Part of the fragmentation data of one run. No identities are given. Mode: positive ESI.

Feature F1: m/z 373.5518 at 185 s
strong (>30%): 108.0439 136.0609
medium (5-30%): 109.0482 119.0333 137.0639 204.0725
weak (<5%): 103.0588 120.0406 123.0510 124.0431 125.0691 148.0412 150.0565 176.9949 178.0732

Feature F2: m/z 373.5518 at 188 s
strong (>30%): 108.0443 136.0616
medium (5-30%): 109.0488 119.0334 137.0643 204.0648 222.0751
weak (<5%): 118.0656 122.0599 123.0575 125.0649 136.9312 148.0519 150.0527 161.0750 198.8824 216.8939 302.0335

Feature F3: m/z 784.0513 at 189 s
strong (>30%): 250.0873 312.0502 312.9256 330.9387 339.9987 349.9973 752.1050
medium (5-30%): 178.0823 222.0755 232.9566 313.0511 330.0601 419.9512 437.9698 439.1015 439.9655 511.7455 768.0301

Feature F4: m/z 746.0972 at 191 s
strong (>30%): 136.0612 150.0529 302.0408
medium (5-30%): 108.0433 137.0648 204.0649 276.0596 303.0427 312.0480 320.0525 321.0597 400.0173 410.0258
weak (<5%): 151.0571 304.0484 496.0407 508.0037 594.0138

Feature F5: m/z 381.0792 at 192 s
strong (>30%): 136.0660 137.0693 184.8874 186.0677 202.9062 220.9147 241.1232 244.9204 313.2014
medium (5-30%): 103.0368 108.0391 117.0545 128.0789 182.9176 202.9752 282.8691 300.8737 306.8439

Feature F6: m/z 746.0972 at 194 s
strong (>30%): 136.0614 150.0544 302.0416 320.0534
medium (5-30%): 108.0428 178.0841 204.0615 222.0808 276.0623 303.0443 312.0450 400.0183
weak (<5%): 137.0667 176.9975 258.0464 321.0600 410.0283 428.0363

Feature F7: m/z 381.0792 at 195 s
strong (>30%): 136.0615 200.9134 220.9176
medium (5-30%): 103.0482 108.0381 112.1105 113.0535 138.0495 175.1370 176.9937 181.9671 198.8788 202.9063 204.0518 204.9150 276.8260 280.8933 302.0361

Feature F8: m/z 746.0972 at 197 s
strong (>30%): 136.0611 150.0535 302.0411 320.0504
medium (5-30%): 108.0433 176.9956 178.0876 204.0627 276.0623 303.0451 400.0197
weak (<5%): 304.0439 312.0494 321.0511 330.0584 410.0247 428.0496 594.0098

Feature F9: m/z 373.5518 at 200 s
strong (>30%): 136.0615
medium (5-30%): 108.0441 119.0333 137.0631
weak (<5%): 103.0524 109.0500 122.0576 123.0525 125.0742 136.9287 158.0579 160.0657 204.0660

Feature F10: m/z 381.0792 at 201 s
strong (>30%): 119.0340 136.0624 182.9603 220.9174 232.8680
medium (5-30%): 112.1051 125.0707 136.9297 144.0590 177.0728 198.9634 202.9065 214.0630 229.9765 240.8572 280.8736 282.8733 338.8219

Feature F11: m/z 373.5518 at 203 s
strong (>30%): 108.0447 136.0608
medium (5-30%): 119.0350 122.0578 137.0619 204.0672
weak (<5%): 106.0285 109.0528 117.0513 118.0657 120.0415 125.0716 150.0531 177.0629 216.8995 240.0898 249.8665 284.0322

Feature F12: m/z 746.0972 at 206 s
strong (>30%): 136.0610 150.0545 302.0404 320.0508
medium (5-30%): 108.0432 151.0572 176.9904 204.0638 222.0746 276.0623 284.0265 303.0403 312.0452 400.0202 428.0312
weak (<5%): 137.0636 321.0525 401.0208

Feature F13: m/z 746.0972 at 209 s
strong (>30%): 136.0604 302.0414
medium (5-30%): 108.0457 150.0538 178.0862 204.0635 276.0639 303.0424 320.0488 400.0193 410.0226
weak (<5%): 151.0575 176.9889 258.0558 312.0475 330.0600 428.0362 594.0150

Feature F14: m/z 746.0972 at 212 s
strong (>30%): 136.0606 150.0529 302.0400 320.0533
medium (5-30%): 108.0432 137.0641 178.0867 204.0625 258.0450 276.0572 303.0428 321.0536 400.0182
weak (<5%): 176.9975 312.0421 410.0201 428.0329 489.9885

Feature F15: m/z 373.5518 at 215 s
strong (>30%): 108.0443 136.0616
medium (5-30%): 109.0497 119.0329 137.0630 204.0615
weak (<5%): 106.0653 120.0395 121.0471 122.0600 125.0689 148.0361 148.0672 150.0567 160.0731

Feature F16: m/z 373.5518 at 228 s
strong (>30%): 108.0434 136.0602
medium (5-30%): 119.0344 137.0615 204.0615
weak (<5%): 106.0231 125.0683 130.0598 136.9270 141.1024 150.0603 176.0666 176.9929

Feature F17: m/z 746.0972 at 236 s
strong (>30%): 150.0541 302.0411 320.0522
medium (5-30%): 108.0440 136.0611 137.0632 204.0630 276.0630 303.0465 312.0434 321.0576 400.0170 410.0216
weak (<5%): 176.9912 178.0844 398.0002 489.9911 496.0400

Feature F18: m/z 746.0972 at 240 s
strong (>30%): 136.0621 150.0560 302.0428
medium (5-30%): 108.0449 137.0667 151.0576 204.0648 222.0712 258.0535 276.0588 303.0449 312.0538 320.0509 400.0161 410.0268
weak (<5%): 178.0850 507.9862 576.0076

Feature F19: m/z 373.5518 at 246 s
strong (>30%): 108.0431 136.0609
medium (5-30%): 119.0346 124.0403 137.0620 176.9919 204.0679
weak (<5%): 109.0484 120.0400 123.0535 126.0693 136.9286 186.0608 198.8817 216.8861 240.0738 302.0368

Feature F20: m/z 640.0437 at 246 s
strong (>30%): 136.0601
medium (5-30%): 137.0638 375.4245
weak (<5%): 119.0268 331.0578 428.0409 431.7556 488.6844

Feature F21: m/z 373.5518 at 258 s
strong (>30%): 136.0613
medium (5-30%): 108.0435 119.0337 137.0637
weak (<5%): 120.0767 122.0593 125.0704 136.9265 148.0596 150.0538 154.9091 159.0594 176.0697 204.0660

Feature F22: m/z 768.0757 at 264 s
strong (>30%): 150.0492 280.8805 292.1099 302.0435 312.0443 314.9630 324.0293 334.0127 366.9968 368.9901 450.0010 451.0085 503.9342 520.9551 547.6711 615.9859 665.5919
medium (5-30%): 196.1006

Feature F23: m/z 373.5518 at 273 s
strong (>30%): 108.0435 136.0608
medium (5-30%): 119.0334 123.0548 125.0660 204.0663
weak (<5%): 106.0303 120.0355 122.0593 131.0497 133.0447 137.0603 176.0720 176.9924 216.9004 284.0267 302.0416 320.0529

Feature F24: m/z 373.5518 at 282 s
strong (>30%): 108.0443 136.0611
medium (5-30%): 109.0470 119.0350 137.0610 204.0619 302.0396
weak (<5%): 106.0225 120.0413 122.9870 123.0556 176.9901 178.9456 276.8779

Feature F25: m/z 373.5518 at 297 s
strong (>30%): 108.0435 136.0608
medium (5-30%): 137.0637 284.0303
weak (<5%): 110.0495 117.0549 119.0372 120.0458 134.0597 136.9306 150.0512 176.9917 204.0685 222.0739 222.9091

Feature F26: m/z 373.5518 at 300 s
strong (>30%): 108.0433 136.0612
medium (5-30%): 119.0348 120.0410 122.0553 137.0652 204.0677
weak (<5%): 106.0667 109.0469 125.0704 130.0693 148.0383 176.9954 178.0782 222.0776 231.8543 280.8758 302.0381

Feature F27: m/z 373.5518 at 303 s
strong (>30%): 108.0452 136.0616
medium (5-30%): 119.0356 204.0663
weak (<5%): 109.0465 120.0377 122.0583 125.0683 136.9269 137.0679 148.0519

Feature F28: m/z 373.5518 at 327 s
strong (>30%): 108.0433 136.0607
medium (5-30%): 109.0462 119.0374 125.0681 137.0578 204.0637 302.0444
weak (<5%): 106.0691 122.0559 123.0518 130.0618 136.9271 162.0812 165.0689 176.0723 194.0726 284.0253

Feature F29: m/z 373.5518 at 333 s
strong (>30%): 108.0435 136.0620
medium (5-30%): 119.0350 125.0685 130.0656 137.0672
weak (<5%): 109.0480 122.0601 124.0542 138.0641 176.0649 178.0780 204.0724 216.8967 240.8584 271.8496 302.0518 320.0491

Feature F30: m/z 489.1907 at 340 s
strong (>30%): 100.0995 136.0638 281.1029 282.1145 309.1313 310.1427 473.1920
medium (5-30%): 162.0731 164.0775 216.9057 264.0821 270.0689 270.8727 283.1216 284.1311 297.1042 328.1509 355.1539

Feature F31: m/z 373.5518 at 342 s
strong (>30%): 108.0440 136.0609
medium (5-30%): 106.0261 119.0336 137.0650 222.0768
weak (<5%): 121.0638 130.0686 149.0143 157.0507 176.0646 176.9913 180.0666 198.8787 211.8638 280.8782 285.0272 316.7778

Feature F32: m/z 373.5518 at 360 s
strong (>30%): 108.0437 136.0606
medium (5-30%): 109.0449 119.0344 123.0557 136.9276 148.0487 176.0638 176.9961
weak (<5%): 122.0598 126.0714 130.0601 133.0393 137.0663 160.0497 170.9221 204.0748 302.0494

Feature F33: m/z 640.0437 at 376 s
strong (>30%): 136.0609
medium (5-30%): 110.0717 119.0364 120.0404 124.9990 137.0618 143.0626 201.1257 428.0309 463.7260
weak (<5%): 119.0792 176.9880 178.0662 231.1008 312.0460 330.0624 556.9700

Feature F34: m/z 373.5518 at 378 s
strong (>30%): 108.0449 136.0611
medium (5-30%): 119.0339 123.0517 137.0642 198.8811 204.0623
weak (<5%): 121.0495 125.0648 132.0787 148.0404 152.0670 158.0582 179.0787 180.8645 194.0755 256.0321 302.0366

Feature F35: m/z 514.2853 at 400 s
strong (>30%): 115.0800 140.0649 161.0748 198.1643 296.8524 304.7932 327.8335 356.0138 424.7707
medium (5-30%): 102.0486 110.0768 133.0957 136.0545 190.1794 207.0156 217.2777 291.1617 342.8470

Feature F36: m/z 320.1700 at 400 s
strong (>30%): 130.8914 150.9033 159.8989 182.8810 202.9020 240.8593
medium (5-30%): 113.0653 120.9480 134.8920 152.9038 184.9043 189.1151 197.8474 220.9185 232.8777 238.8635 240.9142 241.0405

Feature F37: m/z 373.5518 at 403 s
strong (>30%): 108.0442 136.0603
medium (5-30%): 119.0352 120.0424 125.0701 176.9930 270.8094
weak (<5%): 106.0243 106.0636 113.0553 124.0532 130.0640 134.0649 137.0606 158.0583 178.0696 203.0829 280.8863

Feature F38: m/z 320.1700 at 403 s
strong (>30%): 202.9106
medium (5-30%): 103.0187 108.0510 136.9281 141.8812 186.9045 193.8611 196.9606 198.9406 200.9225 202.9821 217.0425 244.8822
weak (<5%): 140.9518 152.9053 198.8826 217.9398 220.9165

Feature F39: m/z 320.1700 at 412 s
strong (>30%): 184.8936 202.9088 215.8519
medium (5-30%): 120.9506 155.0818 159.0674 198.9255 200.8978 201.0573 202.8084 215.7791 257.8263
weak (<5%): 125.0538 135.0362 171.1004 174.1132 203.1087 279.3257

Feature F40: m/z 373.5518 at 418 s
strong (>30%): 108.0461 136.0610
medium (5-30%): 137.0627 284.0358
weak (<5%): 109.0429 119.0360 120.0391 124.9971 130.0727 176.9924 191.8745 204.0619 214.8544 231.8569 280.8863 292.8523 300.8806 302.0344

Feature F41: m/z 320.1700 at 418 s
strong (>30%): 125.0563 145.0558 159.8917 184.8918 202.9103 220.9190 262.8891
medium (5-30%): 100.0438 110.0695 156.0591 182.9005 185.1947 186.8412 189.0782 191.8359 211.8171 221.0548 302.8592

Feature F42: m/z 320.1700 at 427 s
strong (>30%): 100.0507 118.9188 157.9631 182.9062 184.8958 202.9092 220.9198
medium (5-30%): 109.9428 120.0801 120.9499 144.9169 169.0715 171.0617 196.9642 196.9985 197.8512 220.8466 241.0911

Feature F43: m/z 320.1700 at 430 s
strong (>30%): 202.9093
medium (5-30%): 117.0665 121.1028 122.9479 140.9189 148.8337 158.9480 159.8972 160.9251 169.0866 188.9096 228.8465 228.8959
weak (<5%): 144.9262 184.9117 187.2025 198.0694 198.1182

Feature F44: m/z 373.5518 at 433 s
strong (>30%): 108.0449 136.0611
medium (5-30%): 119.0313 120.0761 122.0536 137.0632 149.0235 204.0537
weak (<5%): 106.0267 126.0557 130.0625 138.0563 148.0356 150.0601 158.0573 178.0665 178.9499 190.9327

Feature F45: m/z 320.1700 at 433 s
strong (>30%): 202.9101
medium (5-30%): 100.0467 103.9545 117.0031 140.9022 145.9193 147.9003 151.8952 152.9077 153.8977 177.0618 182.9130 184.9155 185.0956 197.8547 198.8849 210.8949 220.9066

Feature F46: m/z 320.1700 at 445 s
strong (>30%): 104.0566 110.0459 125.0562 202.9056 266.8580
medium (5-30%): 121.0211 128.9418 157.9777 159.8931 172.9274 180.9275 186.9064 188.8487 214.8549 220.9073 231.8569 256.8267 302.7719

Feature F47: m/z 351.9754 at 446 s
strong (>30%): 152.9012 214.8599 232.8678
medium (5-30%): 105.9706 120.8877 125.0232 134.8970 164.8724 173.1369 178.9094 185.8690 190.0902 197.8552 202.9007 215.8585 231.8604 233.8667 244.8730

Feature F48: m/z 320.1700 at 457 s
strong (>30%): 100.0483 120.9453 148.9008 188.8612 202.9101 220.9170 231.8593
medium (5-30%): 118.9181 120.9872 130.8656 159.8920 160.0589 164.1295 203.1276 214.8551 221.0281 250.9442 312.8223

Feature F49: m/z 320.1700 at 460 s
strong (>30%): 100.0492 202.9088
medium (5-30%): 107.0857 107.1029 109.0676 121.0618 121.0899 124.0727 147.9035 177.1731 184.8972 185.1255 203.9805 220.9172 231.8503 231.9111 257.9982 260.9194

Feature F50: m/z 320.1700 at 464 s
strong (>30%): 100.0416 100.0740 122.9425 159.8955 160.9045 202.9113
medium (5-30%): 102.9329 102.9550 103.9546 108.0426 122.9150 130.9751 175.8720 178.8949 184.8986 187.0746 192.8593 293.7837

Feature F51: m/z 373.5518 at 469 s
strong (>30%): 108.0456 136.0613
medium (5-30%): 115.0494 119.0341 122.0571 130.0643 136.9266 137.0633 202.9025
weak (<5%): 101.0225 110.0452 124.0391 125.0660 148.0698 150.0558 204.0570 215.0701 302.0459

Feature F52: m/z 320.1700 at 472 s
strong (>30%): 202.9118
medium (5-30%): 127.0235 152.9034 164.8988 171.0590 176.0028 181.8761 183.9166 184.8993 198.9308 201.8698 205.0634 215.8670 220.1293 220.9200 226.8717 242.8888 244.8813

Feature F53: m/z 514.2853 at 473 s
strong (>30%): 100.0466 108.0479 120.0817 136.0567 149.0539 211.1227 254.1108 289.8517
medium (5-30%): 125.0724 141.1035 153.0747 153.1109 192.0641 203.0824 282.1877 323.1947 375.7797 383.7559

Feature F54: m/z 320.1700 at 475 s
strong (>30%): 100.0440 106.9985 119.0523 124.9371 125.0641 136.9312 152.8996 191.9596 200.8769 220.9193 256.8202
medium (5-30%): 108.0482 140.9202 154.0029 159.8902 186.9117 198.8790 202.9221

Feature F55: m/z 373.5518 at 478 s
strong (>30%): 108.0448 119.0324 136.0624
medium (5-30%): 125.0719 137.0677 204.0638 239.1015 312.0367
weak (<5%): 121.0286 123.0524 130.0663 149.0709 203.0745 247.0728 287.8279 302.0395 320.0413 334.0547

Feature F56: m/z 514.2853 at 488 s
strong (>30%): 101.0458 133.0843 193.9271 287.8203 349.1377 359.0001
medium (5-30%): 100.0458 100.0733 134.9966 136.0663 297.1384 300.9097 312.0481 317.2676 329.8293 369.7617 385.1904 394.1513

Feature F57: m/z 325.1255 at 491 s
strong (>30%): 202.9069
medium (5-30%): 116.1561 134.8873 140.9067 168.9799 186.9166 198.9073 220.9136 232.8725 260.8706
weak (<5%): 114.9373 140.9461 143.8677 159.0765 180.9021 187.8791 202.9659 203.0747

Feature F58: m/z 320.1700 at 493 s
strong (>30%): 100.0427 134.8891 143.0902 202.9052 220.9208
medium (5-30%): 100.0943 133.9092 152.9084 159.9010 161.8978 182.9059 186.9288 200.9245 210.8756 213.8585 240.8532 241.0020 293.7739

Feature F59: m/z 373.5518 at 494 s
strong (>30%): 108.0452 136.0612
medium (5-30%): 109.0447 116.0693 116.1024 119.0348 120.0366 123.0612 137.0642 173.0698
weak (<5%): 138.0675 148.0425 178.0771 186.1417 249.9825 258.0141 274.8363 304.0391

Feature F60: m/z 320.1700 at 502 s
strong (>30%): 125.0566 140.9458 182.9098 202.9069 213.8644 220.9162
medium (5-30%): 100.0564 118.9314 120.9561 122.0344 134.8956 171.8876 186.0574 198.9263 202.9425 213.9421 214.8624 300.0594

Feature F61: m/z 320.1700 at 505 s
strong (>30%): 202.9081 237.9410
medium (5-30%): 100.0424 113.9021 120.9100 126.0643 140.9541 144.9286 152.9042 156.1050 182.1271 192.0386 203.8611 218.9231 220.9155 240.8637 242.8257 244.8708

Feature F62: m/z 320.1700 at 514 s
strong (>30%): 100.0464 152.8938 167.0796 191.1402 202.9032 240.8485
medium (5-30%): 100.8891 101.0496 116.9703 143.0072 145.9412 147.0840 150.9008 160.9039 174.9691 184.8972 220.9117 230.8774

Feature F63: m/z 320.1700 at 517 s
strong (>30%): 159.8926 202.9094 228.8865
medium (5-30%): 118.9905 122.9462 126.0873 128.0572 140.9538 143.0332 144.9135 158.0932 158.8770 182.8989 192.9302 193.8630 213.8561 220.9140 242.8327

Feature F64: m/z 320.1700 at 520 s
strong (>30%): 100.9533 102.9420 116.9184 125.0607 129.0651 152.8993 184.8918 202.9056 220.9099 256.8230 270.8227
medium (5-30%): 100.0444 101.0329 119.0304 140.9492 187.0556 204.9018 221.0863

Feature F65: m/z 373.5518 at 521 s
strong (>30%): 108.0441 136.0613
medium (5-30%): 106.0269 110.0958 119.0361 120.0790 124.0342 130.0621 137.0642
weak (<5%): 123.0727 158.0511 174.0532 174.8703 178.9555 196.9059 204.0613 240.0847 302.0372

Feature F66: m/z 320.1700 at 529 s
strong (>30%): 100.0542 123.0795 125.0595 202.9079
medium (5-30%): 102.9420 105.0707 122.9124 128.9412 139.0021 152.8991 158.9312 159.8983 161.0626 201.8916 212.8606 223.0151
weak (<5%): 214.8453 241.1052

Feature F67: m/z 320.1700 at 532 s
strong (>30%): 100.0457 113.0581 113.9642 146.9334 182.9053 184.8913 202.9017 220.9112
medium (5-30%): 113.9948 125.0618 140.9262 158.9017 160.8956 184.9239 186.9121 200.9298 204.8652 244.0136

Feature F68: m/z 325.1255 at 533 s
strong (>30%): 147.0421 162.0501 202.9048
medium (5-30%): 112.8838 118.9099 136.9312 144.0384 172.8522 179.0693 199.0217 202.9781 204.9108 213.8484 214.8488 214.9773 291.7226 291.7819
weak (<5%): 122.9506

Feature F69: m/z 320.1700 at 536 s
strong (>30%): 100.0448 107.0081 184.8913 202.9064 220.9304
medium (5-30%): 103.9550 113.9097 125.0691 130.9892 131.0838 142.9321 143.9190 149.9855 153.9051 164.8232 212.8732 260.8615 262.7784

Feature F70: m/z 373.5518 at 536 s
strong (>30%): 108.0438 136.0600
medium (5-30%): 103.0587 109.0459 117.0569 122.9844 134.0931 137.0650 149.0181 151.0659 158.0548 159.0644 162.0647 302.0380
weak (<5%): 119.0356 138.0625 143.0858 176.9993

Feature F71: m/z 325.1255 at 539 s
strong (>30%): 106.0613 144.0423 144.9416 147.0421 152.9000 162.0538 172.8491 176.8848 202.9044 282.8942
medium (5-30%): 135.0475 140.9102 170.8552 175.0758 206.8649 220.9147 263.2828 312.7720

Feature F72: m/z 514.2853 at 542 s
strong (>30%): 117.0517 129.0988 151.1122 182.1292
medium (5-30%): 100.0405 100.8613 155.0348 199.0859 311.9119 316.7841 330.8579 336.7372 365.7412 365.8013 448.2597 448.2940 462.3068 497.2728

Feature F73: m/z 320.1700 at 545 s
strong (>30%): 100.0480 101.0462 159.8933 182.9061
medium (5-30%): 111.0000 113.8864 117.0115 120.9544 124.9342 139.9167 140.9429 143.0446 144.9216 160.9146 184.8909 202.9052 204.9232 240.8548

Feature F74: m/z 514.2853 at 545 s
strong (>30%): 100.0488 101.0528 117.0552 204.0744
medium (5-30%): 115.0301 127.1121 255.8857 269.1364 344.8167 360.8127 360.8506 363.7570 368.8525 376.8850 378.7373 378.8454 384.4488 447.1953

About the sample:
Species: Homo sapiens
Instrument: 6530 QTOF
Time: 1 h
Title: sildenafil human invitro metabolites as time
